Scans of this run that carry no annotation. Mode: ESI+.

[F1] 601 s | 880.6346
mz: 184.0793; 239.2307; 252.2743; 264.2665; 281.2928; 282.2788; 283.2866; 300.2845; 318.3030; 319.3134; 379.1658; 463.3357; 520.5051; 538.3956; 538.5190; 539.5219; 540.5255; 556.5274; 557.5334; 558.5410; 725.5523; 862.6301
Abundance: 30; 24; 24; 48; 20; 116; 22; 45; 127; 21; 26; 26; 42; 26; 445; 205; 76; 999; 306; 50; 28; 25

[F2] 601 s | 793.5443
mz: 146.9810; 184.0734; 185.0927; 543.4968; 613.5110; 650.5092; 651.5562; 653.5379; 654.5582; 666.4860; 667.4915; 725.5540; 726.5573; 732.4662; 733.5153; 734.5001; 734.5698; 735.4474; 735.5171; 736.5584; 790.5809; 791.5528
Abundance: 13; 999; 14; 19; 15; 15; 14; 15; 21; 74; 32; 106; 46; 13; 35; 41; 18; 14; 19; 18; 27; 30

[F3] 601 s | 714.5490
mz: 86.0959; 107.0848; 146.9817; 184.0717; 184.1570; 185.0772; 186.0780; 243.2127; 262.2445; 265.1654; 288.9779; 337.2837; 360.3254; 542.4899; 577.5225; 578.4956; 601.4657; 666.4814; 667.4814; 704.5800; 711.5756; 714.5549
Abundance: 30; 29; 53; 999; 35; 46; 55; 39; 33; 29; 32; 48; 28; 257; 124; 29; 36; 165; 86; 36; 51; 78

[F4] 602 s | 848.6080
mz: 91.0375; 184.0721; 185.0766; 238.2549; 250.2525; 251.2557; 264.2701; 268.2638; 299.0619; 476.4811; 488.4776; 489.4820; 506.4919; 507.4989; 508.5007; 668.5479; 789.5146; 807.9862; 808.0253; 830.5946; 832.5955; 846.6416
Abundance: 41; 390; 46; 81; 635; 64; 155; 132; 55; 81; 218; 52; 999; 351; 74; 59; 54; 43; 40; 234; 41; 70

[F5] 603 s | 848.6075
mz: 184.0732; 236.2415; 238.2529; 250.2522; 251.2536; 264.2677; 265.2752; 268.2603; 269.2704; 476.4825; 488.4831; 489.4856; 490.4837; 491.4993; 506.4922; 507.4935; 508.4960; 807.9941; 830.5931; 831.5970; 831.6472; 845.6456
Abundance: 468; 70; 65; 723; 137; 147; 54; 130; 42; 75; 285; 72; 64; 40; 999; 569; 86; 49; 228; 61; 40; 37

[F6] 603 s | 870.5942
mz: 81.0742; 184.0734; 227.1725; 307.9742; 367.1362; 381.3316; 542.4979; 614.4393; 666.4796; 666.5097; 709.4608; 726.5528; 728.5530; 735.4476; 804.5448; 804.5885; 808.5994; 811.5824; 838.4357; 863.8603; 868.6116; 870.5861
Abundance: 96; 355; 45; 58; 56; 61; 52; 53; 58; 70; 61; 45; 56; 56; 79; 84; 52; 52; 114; 62; 79; 999

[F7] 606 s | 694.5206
mz: 89.0588; 107.0873; 126.0047; 157.1199; 183.1016; 184.0727; 185.0686; 190.0518; 292.2052; 337.2315; 350.0967; 377.2679; 425.2163; 432.3740; 445.1790; 515.4555; 541.2592; 552.4792; 552.5166; 578.5279; 627.7585; 694.5257
Abundance: 94; 69; 92; 87; 67; 999; 53; 68; 72; 78; 85; 49; 85; 67; 55; 68; 54; 81; 74; 60; 68; 444

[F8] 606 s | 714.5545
mz: 95.0874; 168.1136; 177.1256; 184.0741; 185.0797; 337.2749; 338.2690; 367.3304; 369.1898; 376.2763; 461.3303; 516.4786; 542.4696; 573.4891; 577.5203; 578.5276; 666.4612; 666.5108; 695.5536; 703.5793; 704.5672; 714.5529
Abundance: 49; 40; 42; 999; 106; 173; 59; 55; 47; 44; 44; 49; 45; 41; 435; 68; 45; 54; 44; 212; 71; 110

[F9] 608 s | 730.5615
mz: 86.0979; 146.9821; 184.0735; 185.0781; 247.2405; 265.2620; 292.2967; 337.2744; 338.2843; 339.2900; 340.2935; 365.3039; 390.2757; 543.4957; 544.4970; 588.5381; 667.4832; 668.4904; 669.4835; 725.5571; 727.5571; 728.5695
Abundance: 33; 44; 999; 41; 28; 32; 25; 144; 23; 252; 28; 22; 58; 40; 72; 21; 33; 59; 20; 21; 33; 24

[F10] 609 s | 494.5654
mz: 137.1295; 140.0167; 157.0130; 170.1316; 184.0778; 197.0762; 240.1131; 257.3109; 293.1319; 381.7917; 393.2521; 441.2155; 494.5662
Abundance: 52; 60; 62; 62; 71; 84; 72; 73; 73; 48; 62; 58; 999

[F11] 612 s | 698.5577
mz: 98.9848; 135.1174; 149.1299; 184.0732; 223.0670; 243.1109; 250.2516; 262.2537; 263.2559; 266.2826; 279.2679; 280.2640; 283.1748; 311.2559; 313.2717; 339.2874; 340.2980; 364.2580; 390.2928; 518.4866; 519.4998; 680.5313
Abundance: 27; 35; 24; 999; 21; 16; 42; 143; 56; 23; 50; 40; 16; 25; 24; 315; 17; 62; 16; 21; 33; 23

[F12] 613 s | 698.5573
mz: 119.0886; 125.0027; 184.0743; 247.2474; 250.2519; 262.2550; 265.2469; 266.2814; 279.2708; 284.2971; 303.0411; 321.2180; 339.2899; 340.3072; 355.0768; 364.2649; 465.3316; 500.4821; 518.4896; 561.5256; 680.5461; 695.5894
Abundance: 26; 33; 999; 24; 40; 161; 42; 26; 31; 40; 28; 26; 481; 25; 66; 113; 24; 24; 57; 45; 48; 25

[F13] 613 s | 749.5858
mz: 184.0738; 185.0770; 203.1782; 204.1783; 266.2854; 308.3040; 361.2718; 362.2794; 364.2637; 365.2711; 389.3043; 392.2946; 605.5404; 611.5388; 637.4439; 707.4902; 745.5549; 746.5023; 746.5527; 746.5873; 747.5104; 747.5777
Abundance: 999; 74; 34; 19; 18; 19; 218; 47; 62; 17; 190; 37; 30; 49; 17; 43; 28; 37; 56; 43; 34; 185

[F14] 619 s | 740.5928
mz: 95.0842; 167.0352; 184.0705; 239.0543; 240.0605; 241.0708; 255.2371; 257.0664; 259.0782; 369.1832; 370.1873; 371.2036; 481.3189; 599.4786; 599.5163; 600.5142; 601.5286; 603.5348; 681.4668; 682.4728; 684.4997; 704.5913
Abundance: 95; 133; 922; 838; 123; 148; 100; 195; 192; 135; 130; 140; 145; 139; 154; 126; 118; 999; 115; 128; 135; 125

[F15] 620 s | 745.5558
mz: 81.0728; 111.0767; 125.0016; 184.0725; 185.0739; 186.0793; 203.1726; 239.0519; 241.0693; 265.2490; 504.3443; 600.4979; 601.5126; 603.5349; 604.5314; 605.5361; 633.4340; 683.5096; 704.4683; 742.5552; 743.4944; 745.5582
Abundance: 14; 11; 18; 999; 77; 15; 15; 17; 35; 11; 14; 13; 13; 271; 57; 22; 22; 18; 11; 13; 14; 202

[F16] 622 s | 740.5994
mz: 164.0058; 184.0734; 184.1022; 239.0552; 240.0560; 257.0621; 351.1678; 363.2812; 369.1853; 371.2188; 405.2535; 481.3249; 483.3298; 507.4023; 593.4446; 599.5056; 599.5519; 600.4985; 603.5255; 683.4813; 684.4917; 726.5586
Abundance: 84; 888; 105; 961; 178; 178; 104; 141; 158; 92; 83; 106; 94; 90; 86; 83; 96; 97; 999; 89; 80; 93

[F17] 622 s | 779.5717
mz: 95.0849; 107.0852; 146.9814; 184.0738; 265.2500; 361.2800; 385.2682; 387.2871; 389.3066; 390.3099; 392.2904; 573.4882; 577.5208; 599.5013; 600.5111; 637.5767; 666.4747; 723.4918; 724.4889; 725.5545; 733.5370; 777.5671
Abundance: 38; 39; 122; 999; 37; 38; 35; 82; 77; 33; 89; 30; 45; 46; 39; 60; 37; 102; 30; 56; 49; 32

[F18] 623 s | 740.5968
mz: 132.1035; 139.1143; 146.9810; 164.0072; 177.0531; 184.0724; 185.0713; 221.0404; 239.0554; 240.0623; 241.0710; 257.0663; 265.2527; 324.1234; 339.2783; 436.3394; 558.4938; 578.5248; 599.5015; 603.5389; 646.5789; 683.4791
Abundance: 60; 50; 193; 90; 49; 999; 48; 101; 500; 62; 88; 66; 66; 48; 64; 48; 52; 63; 141; 333; 50; 60

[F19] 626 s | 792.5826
mz: 121.1021; 147.1198; 164.0106; 175.1294; 184.0737; 185.0782; 186.0738; 297.1319; 352.1450; 494.4032; 610.5423; 611.5500; 666.4826; 667.4852; 725.5613; 726.5681; 733.5103; 736.5751; 747.4934; 777.4582; 778.5005; 788.6072
Abundance: 37; 36; 60; 37; 999; 53; 28; 39; 35; 28; 29; 35; 81; 68; 157; 27; 138; 27; 33; 39; 28; 45

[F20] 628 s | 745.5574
mz: 125.0008; 131.0881; 184.0727; 185.0760; 186.0796; 239.0563; 241.0790; 257.0600; 263.2294; 265.2527; 361.2740; 521.3040; 603.5317; 604.5368; 605.5422; 633.4238; 634.4407; 683.4921; 741.5653; 742.5742; 743.5587; 745.5538
Abundance: 13; 11; 999; 50; 16; 17; 15; 14; 11; 13; 15; 18; 195; 57; 19; 36; 25; 16; 17; 28; 15; 334

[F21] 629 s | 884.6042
mz: 124.0864; 184.0706; 185.0741; 207.1104; 239.0768; 309.0570; 403.3144; 449.3966; 469.2456; 495.4118; 510.2873; 574.8730; 604.2883; 635.1630; 798.5242; 810.1487; 819.5947; 827.5761; 880.2872; 884.6058
Abundance: 20; 19; 15; 24; 19; 18; 14; 15; 16; 19; 22; 14; 15; 16; 21; 16; 32; 26; 14; 999

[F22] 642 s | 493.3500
mz: 95.0978; 133.1015; 139.0706; 156.1744; 172.1064; 183.1756; 187.0521; 191.0695; 193.0872; 195.1063; 209.0733; 237.0736; 237.1481; 253.1759; 254.0446; 307.1133; 319.2276; 341.1721; 376.2809; 409.2576; 410.2091; 461.3244
Abundance: 999; 721; 999; 674; 793; 579; 738; 666; 714; 650; 619; 555; 936; 761; 912; 626; 666; 650; 626; 801; 563; 650

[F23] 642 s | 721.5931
mz: 121.0697; 149.1321; 177.1100; 184.0732; 184.1043; 185.0739; 237.1123; 264.2666; 265.2679; 391.2047; 441.2789; 519.5008; 520.4975; 521.5045; 538.5137; 542.4894; 561.5219; 577.5048; 666.4928; 681.4808; 705.5088; 719.5383
Abundance: 35; 47; 59; 999; 43; 72; 36; 142; 62; 35; 37; 40; 71; 49; 38; 189; 45; 37; 212; 118; 42; 50

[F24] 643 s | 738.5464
mz: 109.1021; 120.9622; 162.9545; 184.0739; 185.0756; 213.1108; 239.0607; 284.1190; 315.2347; 319.1550; 333.1634; 339.2888; 383.3282; 391.1620; 407.3107; 535.5231; 559.5131; 584.4998; 681.4962; 697.4807; 735.5649; 738.5513
Abundance: 25; 28; 41; 711; 172; 24; 24; 28; 23; 24; 23; 21; 30; 23; 24; 24; 23; 23; 25; 28; 25; 999

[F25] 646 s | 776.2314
mz: 120.9657; 167.0558; 184.0719; 223.0637; 225.0440; 281.0515; 285.0042; 297.0829; 299.0598; 300.0621; 341.0160; 355.0689; 356.0683; 357.0687; 359.0286; 360.0297; 371.0995; 372.0985; 373.0791; 429.0859; 430.0882; 445.1175
Abundance: 97; 104; 149; 312; 136; 118; 101; 150; 579; 111; 112; 999; 310; 204; 472; 152; 360; 144; 157; 263; 102; 198

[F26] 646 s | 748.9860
mz: 133.0862; 164.0098; 184.0724; 185.0779; 210.1118; 221.1298; 232.1261; 293.1523; 361.2737; 362.2798; 392.2921; 436.2369; 484.2814; 513.3877; 514.4051; 557.4210; 604.5428; 611.5313; 745.5355; 745.6252; 746.5030; 746.6074
Abundance: 99; 122; 999; 84; 77; 67; 89; 85; 537; 114; 259; 72; 116; 290; 218; 130; 107; 143; 78; 73; 108; 193

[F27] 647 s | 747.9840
mz: 164.0121; 177.1167; 184.0737; 184.1063; 293.1329; 298.1667; 361.2714; 392.2922; 475.8311; 513.3967; 514.3940; 603.5369; 604.5383; 605.5397; 611.5416; 707.5090; 739.4766; 744.5909; 745.5159; 745.5554; 745.9957; 747.9862
Abundance: 67; 97; 999; 83; 96; 73; 412; 127; 65; 376; 157; 221; 220; 99; 82; 116; 76; 134; 104; 168; 79; 114

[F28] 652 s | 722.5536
mz: 101.0980; 120.9664; 145.9977; 164.0082; 184.0730; 186.0816; 213.1673; 359.2499; 407.1964; 427.2569; 441.2350; 542.4807; 543.4899; 557.4218; 588.5164; 666.4818; 667.4807; 668.5005; 681.4867; 720.5040; 720.5864; 722.5519
Abundance: 27; 29; 24; 59; 456; 35; 25; 21; 22; 23; 38; 90; 31; 22; 26; 174; 71; 25; 141; 27; 31; 999

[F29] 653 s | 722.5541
mz: 107.0857; 129.0760; 146.9842; 164.0105; 184.0719; 203.0563; 337.4121; 359.2553; 364.2568; 542.4913; 560.5008; 561.5166; 583.5206; 654.4663; 666.4771; 666.5345; 667.4854; 681.4913; 682.4758; 683.4904; 720.5829; 722.5528
Abundance: 8; 10; 16; 41; 162; 8; 8; 10; 10; 35; 10; 14; 9; 10; 72; 8; 18; 15; 7; 10; 11; 999

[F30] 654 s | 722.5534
mz: 184.0743; 279.2730; 339.2850; 359.2515; 542.4946; 543.4962; 666.4788; 681.4785; 682.4799; 719.5535; 720.5773; 722.5522
Abundance: 74; 7; 6; 5; 27; 7; 15; 5; 5; 6; 8; 999

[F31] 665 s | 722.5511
mz: 83.0805; 123.0375; 136.1149; 145.9987; 184.0722; 185.0798; 215.1411; 233.1423; 247.2435; 279.2687; 359.2515; 383.2017; 441.2416; 539.5152; 542.4888; 543.4893; 578.5156; 589.4810; 666.4796; 667.4788; 681.4782; 722.5564
Abundance: 51; 52; 62; 67; 999; 150; 56; 53; 67; 150; 53; 52; 56; 80; 211; 72; 57; 53; 295; 109; 138; 269

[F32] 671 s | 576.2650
mz: 121.1022; 123.1180; 177.0135; 211.0587; 216.1468; 269.1247; 282.2750; 309.1237; 454.1994; 465.1493; 490.1552; 519.2150; 519.4709; 520.2224; 522.1958; 531.3901; 535.2390; 536.2356; 537.2468; 538.2541; 539.2402; 573.4848
Abundance: 67; 84; 56; 88; 66; 51; 70; 59; 61; 65; 55; 206; 57; 78; 95; 60; 999; 223; 246; 86; 53; 105

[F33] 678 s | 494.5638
mz: 97.0613; 226.0386; 235.1197; 235.1703; 236.2322; 248.1363; 249.0944; 264.2703; 265.2774; 288.1486; 293.1370; 325.1422; 363.1656; 447.2098; 492.0091; 492.5554; 494.5622
Abundance: 78; 82; 50; 53; 78; 43; 49; 119; 46; 59; 48; 59; 68; 52; 46; 44; 999

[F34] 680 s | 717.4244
mz: 87.9756; 102.0911; 163.1466; 184.0728; 185.0756; 187.0812; 299.0680; 303.0260; 353.2325; 363.1736; 369.3604; 371.1746; 420.2336; 441.2116; 497.2766; 498.2819; 499.2769; 647.5575; 649.4858; 660.3646; 715.5478; 717.4145
Abundance: 34; 30; 34; 286; 46; 29; 54; 28; 30; 42; 37; 33; 47; 143; 999; 351; 101; 28; 31; 30; 32; 176

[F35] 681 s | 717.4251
mz: 184.0741; 193.1703; 194.1645; 211.2073; 221.1559; 231.0613; 235.1487; 237.1120; 238.1060; 243.1313; 250.2621; 268.1677; 279.2872; 369.3534; 441.2149; 442.2124; 497.2766; 498.2879; 499.2862; 602.4880; 649.4985; 717.4208
Abundance: 619; 74; 100; 63; 87; 64; 96; 81; 63; 68; 79; 64; 64; 221; 188; 79; 999; 357; 99; 71; 61; 474

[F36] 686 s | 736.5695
mz: 137.0627; 153.0540; 184.0729; 185.0784; 185.1479; 191.0676; 240.2472; 291.1930; 310.2783; 314.8440; 353.2292; 371.2089; 416.2210; 431.2628; 467.2605; 497.2704; 669.9995; 701.5469; 733.5293; 734.5785; 734.6268; 736.5703
Abundance: 97; 75; 999; 178; 74; 65; 78; 95; 70; 52; 81; 54; 79; 73; 59; 65; 59; 64; 72; 131; 87; 658

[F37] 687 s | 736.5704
mz: 86.0961; 109.0969; 148.0109; 184.0733; 185.0806; 186.0844; 229.0736; 245.1462; 283.2690; 309.2795; 339.2840; 345.2884; 365.2025; 369.2877; 499.4427; 564.2537; 607.4330; 637.4802; 733.5643; 734.5590; 736.5659
Abundance: 74; 60; 68; 999; 101; 60; 96; 58; 54; 98; 56; 52; 68; 82; 51; 48; 71; 83; 63; 89; 926

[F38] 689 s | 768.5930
mz: 81.0680; 126.0062; 146.9824; 149.1308; 165.0554; 184.0728; 211.0941; 236.2454; 361.2738; 423.2676; 521.3733; 597.4929; 604.5419; 625.5113; 641.5055; 707.4973; 709.5119; 710.5197; 712.8979; 727.4694; 766.5685; 768.5970
Abundance: 31; 29; 76; 24; 25; 93; 25; 37; 31; 32; 28; 32; 41; 41; 71; 28; 25; 29; 28; 49; 44; 999

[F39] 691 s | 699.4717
mz: 80.9475; 139.1084; 147.1137; 177.1103; 184.0733; 185.0791; 264.2620; 269.0127; 285.0152; 299.0646; 301.0195; 307.2270; 308.2990; 339.2888; 340.2895; 355.0648; 397.2948; 407.2781; 543.4851; 631.3841; 641.5103; 642.5153
Abundance: 60; 56; 53; 61; 999; 51; 54; 51; 59; 77; 68; 52; 68; 422; 72; 50; 51; 52; 53; 56; 88; 144

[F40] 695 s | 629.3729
mz: 141.1124; 154.0236; 163.0388; 253.1077; 266.2866; 279.1915; 283.2708; 284.2980; 339.2438; 347.2931; 355.2060; 359.0322; 359.2647; 371.1259; 384.1329; 392.2159; 497.1971; 497.2899; 585.5276; 626.5599; 627.4557; 629.3701
Abundance: 72; 61; 77; 73; 95; 68; 58; 98; 72; 68; 79; 71; 57; 64; 57; 71; 59; 64; 123; 88; 101; 999

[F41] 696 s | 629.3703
mz: 109.0640; 132.9868; 135.1163; 140.0662; 151.1094; 156.1163; 177.0838; 181.0946; 223.0617; 255.1181; 266.9961; 273.1080; 283.1107; 295.1760; 312.1631; 370.3541; 405.1879; 537.3479; 558.4937; 609.7568; 627.4186; 629.3691
Abundance: 82; 97; 89; 57; 58; 86; 67; 55; 115; 86; 68; 61; 61; 56; 69; 109; 66; 63; 62; 59; 99; 999

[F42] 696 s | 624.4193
mz: 123.0398; 167.0331; 195.1067; 237.1094; 243.1184; 353.2613; 359.0300; 383.1515; 406.3058; 421.2879; 439.2041; 495.2640; 496.2709; 497.2867; 540.0076; 551.3253; 552.3253; 583.0107; 607.4116; 608.3896; 621.4163; 622.0214
Abundance: 102; 80; 75; 103; 90; 74; 112; 83; 104; 98; 464; 999; 244; 81; 102; 490; 178; 78; 182; 89; 91; 488

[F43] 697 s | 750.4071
mz: 137.1288; 147.1186; 184.0743; 185.0787; 203.1799; 307.2958; 307.3217; 361.2717; 389.2920; 392.3039; 471.2763; 691.4800; 707.5003; 707.5452; 709.3774; 709.5013; 710.3842; 711.3793; 712.3881; 747.5085; 747.5569; 748.5448
Abundance: 31; 41; 167; 28; 53; 29; 28; 142; 33; 35; 38; 27; 38; 29; 999; 28; 428; 503; 103; 28; 30; 34

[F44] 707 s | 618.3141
mz: 96.0860; 219.1050; 289.1108; 299.0312; 315.0531; 315.1388; 316.0567; 317.0508; 333.0658; 334.0760; 335.0638; 411.9796; 476.0160; 521.2246; 522.2283; 523.2230; 523.3788; 524.2336; 577.2897; 579.2802; 603.5156; 616.5868
Abundance: 44; 62; 46; 50; 302; 66; 59; 71; 779; 215; 356; 50; 55; 999; 136; 455; 46; 84; 65; 51; 51; 46

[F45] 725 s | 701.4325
mz: 115.9677; 123.0430; 184.0743; 237.1490; 256.9926; 279.2634; 285.0077; 299.0637; 339.2874; 340.2907; 355.0681; 364.2588; 369.1887; 371.0923; 408.2767; 429.1028; 512.2802; 543.5281; 645.3677; 646.3666; 647.3616; 656.4708
Abundance: 34; 50; 552; 48; 34; 42; 37; 39; 122; 35; 79; 57; 51; 45; 35; 38; 58; 35; 999; 358; 110; 38

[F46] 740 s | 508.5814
mz: 147.0012; 147.1162; 229.1268; 237.1113; 254.2427; 255.2325; 265.1747; 279.1591; 283.2605; 289.1433; 319.7893; 320.8159; 321.2039; 336.8170; 344.9853; 375.2458; 381.2191; 426.8074; 469.1485; 472.3697; 506.5622; 508.5800
Abundance: 49; 57; 47; 47; 66; 42; 54; 50; 48; 56; 44; 46; 49; 62; 58; 55; 42; 52; 46; 48; 194; 999

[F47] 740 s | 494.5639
mz: 165.1051; 185.0871; 203.0632; 209.0788; 235.1018; 255.1383; 256.2911; 263.1653; 268.2877; 284.3294; 341.1345; 343.1698; 363.0917; 369.1065; 433.3644; 442.8204; 494.5685
Abundance: 37; 47; 40; 40; 62; 34; 33; 42; 36; 31; 36; 32; 36; 38; 37; 43; 999

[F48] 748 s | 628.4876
mz: 118.1222; 177.0527; 197.0800; 225.0402; 230.1982; 238.1504; 269.0399; 277.1838; 280.1701; 281.2395; 291.1173; 327.2409; 384.2042; 425.2110; 493.4171; 538.3148; 560.3347; 560.5002; 560.7538; 561.5050; 561.9025; 562.5070
Abundance: 45; 31; 29; 29; 34; 34; 38; 25; 27; 25; 28; 27; 31; 25; 49; 29; 29; 999; 28; 562; 29; 188

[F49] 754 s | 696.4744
mz: 177.0865; 181.1155; 195.1467; 224.1233; 271.0088; 283.0894; 320.3082; 367.2213; 383.3219; 400.2087; 409.3247; 532.4058; 560.4999; 560.6047; 561.4554; 561.5051; 562.5067; 578.4072; 631.4795; 665.3716; 693.6474; 694.0009
Abundance: 67; 77; 52; 98; 68; 52; 65; 80; 95; 69; 52; 69; 999; 59; 61; 287; 108; 59; 106; 60; 58; 61

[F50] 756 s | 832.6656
mz: 183.0189; 184.0700; 226.9540; 275.2752; 363.2398; 393.2002; 407.2368; 465.2848; 489.0725; 560.5118; 624.5350; 627.5986; 658.4890; 693.5565; 694.5926; 704.4871; 707.2252; 762.5157; 764.5310; 766.6011; 832.6664
Abundance: 22; 27; 52; 16; 21; 24; 18; 16; 17; 22; 20; 16; 16; 18; 17; 24; 15; 15; 20; 27; 999

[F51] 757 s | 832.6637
mz: 121.0626; 132.9850; 177.0872; 191.0302; 209.0869; 226.9560; 252.1285; 271.1187; 295.9561; 399.2036; 553.9988; 560.4957; 608.4844; 631.3901; 652.5797; 667.5135; 693.5630; 725.5788; 766.5779; 808.0222; 829.6121; 832.6633
Abundance: 31; 24; 27; 25; 38; 28; 23; 21; 31; 27; 19; 25; 19; 22; 24; 19; 19; 19; 22; 20; 23; 999

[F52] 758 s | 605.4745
mz: 85.0634; 113.0741; 134.0345; 189.1711; 211.1357; 211.2029; 238.1820; 250.9862; 319.1507; 327.2565; 350.2459; 355.2929; 377.2647; 384.3530; 463.3034; 474.4286; 495.4344; 496.4427; 515.3821; 517.4162; 603.5920; 605.4769
Abundance: 102; 132; 74; 121; 79; 83; 99; 83; 140; 184; 92; 221; 169; 120; 86; 87; 176; 148; 77; 120; 92; 999

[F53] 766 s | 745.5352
mz: 120.9679; 146.9903; 184.0742; 185.0891; 212.1026; 230.9826; 241.0040; 250.2520; 251.2166; 264.2561; 293.1815; 407.0829; 530.9799; 532.5860; 537.5253; 563.5577; 603.5462; 632.4882; 683.4911; 742.5717; 743.5628; 745.5411
Abundance: 74; 54; 999; 83; 55; 51; 53; 67; 47; 48; 52; 70; 58; 56; 55; 46; 53; 61; 99; 80; 49; 661

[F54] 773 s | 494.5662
mz: 121.1000; 251.1336; 253.0772; 253.1030; 257.3009; 261.1898; 268.3091; 270.3135; 277.1347; 293.0633; 377.3453; 390.1803; 494.5649
Abundance: 37; 32; 56; 34; 43; 28; 34; 140; 37; 31; 28; 41; 999

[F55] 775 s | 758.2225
mz: 149.0457; 167.0551; 184.0728; 225.0446; 239.0959; 240.1008; 281.0532; 295.1020; 299.0612; 300.0643; 341.0184; 355.0730; 359.0281; 360.0311; 361.0261; 415.0344; 416.0434; 429.0863; 430.0883; 503.1092; 505.1103; 758.2164
Abundance: 132; 334; 375; 304; 463; 111; 251; 173; 999; 293; 217; 323; 580; 216; 112; 399; 225; 276; 173; 296; 170; 128

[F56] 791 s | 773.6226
mz: 111.0895; 120.9645; 146.9824; 164.0080; 184.0727; 185.0780; 186.0760; 463.2216; 611.5362; 629.5466; 630.5609; 633.5274; 635.5403; 710.5178; 711.5222; 731.4958; 732.4984; 733.5098; 734.5101; 770.5834; 771.5881; 773.6158
Abundance: 16; 21; 20; 101; 999; 54; 27; 21; 17; 40; 24; 21; 19; 33; 26; 76; 27; 59; 18; 38; 26; 43

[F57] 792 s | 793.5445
mz: 130.0983; 134.1163; 146.9818; 184.0728; 185.0785; 542.4907; 543.4908; 589.5492; 590.5488; 611.5369; 651.5313; 655.5599; 666.4839; 667.4839; 668.4827; 725.5536; 726.5587; 727.5578; 733.5165; 735.5329; 736.5244; 737.5427
Abundance: 98; 36; 121; 999; 50; 365; 109; 49; 29; 42; 33; 35; 570; 305; 39; 743; 279; 79; 56; 219; 85; 30

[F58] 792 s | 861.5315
mz: 130.0999; 146.9818; 184.0738; 195.1247; 197.1352; 198.1214; 199.1136; 200.1369; 203.1170; 310.1251; 505.3730; 542.4909; 543.4974; 666.4833; 667.4871; 668.4830; 725.5556; 726.5659; 727.5564; 735.5219; 794.6025; 796.5333
Abundance: 40; 41; 246; 54; 64; 42; 45; 44; 45; 41; 40; 179; 103; 509; 194; 68; 999; 400; 106; 44; 92; 64

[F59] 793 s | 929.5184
mz: 184.0759; 264.1509; 266.1892; 267.1495; 268.1556; 268.2041; 362.9168; 369.9863; 420.8787; 529.0071; 542.4927; 591.2582; 666.4744; 667.4954; 721.5899; 725.5520; 726.5612; 727.5516; 728.5659; 793.5438; 794.5750; 796.5170
Abundance: 78; 44; 43; 51; 52; 41; 37; 44; 38; 38; 58; 37; 198; 109; 47; 999; 278; 56; 37; 60; 57; 71

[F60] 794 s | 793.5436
mz: 129.1064; 130.0968; 130.1541; 134.1162; 146.9812; 184.0735; 226.9455; 228.0399; 457.2346; 542.4874; 543.4964; 655.5651; 666.4804; 667.4780; 668.4830; 725.3739; 725.5529; 726.5575; 727.5599; 735.5277; 736.5290; 749.5173
Abundance: 34; 253; 36; 49; 141; 999; 61; 30; 38; 269; 66; 78; 600; 168; 42; 36; 729; 300; 63; 186; 35; 40

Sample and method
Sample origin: Homo sapiens
Instrument: maXis
Preparation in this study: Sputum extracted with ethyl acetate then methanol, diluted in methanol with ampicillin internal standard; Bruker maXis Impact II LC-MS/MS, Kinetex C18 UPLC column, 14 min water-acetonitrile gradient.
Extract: ethyl acetate and methanol
Method: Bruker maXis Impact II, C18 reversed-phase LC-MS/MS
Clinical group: cystic fibrosis
Material: sputum
Project: Longitudinal CF Sputum Samples
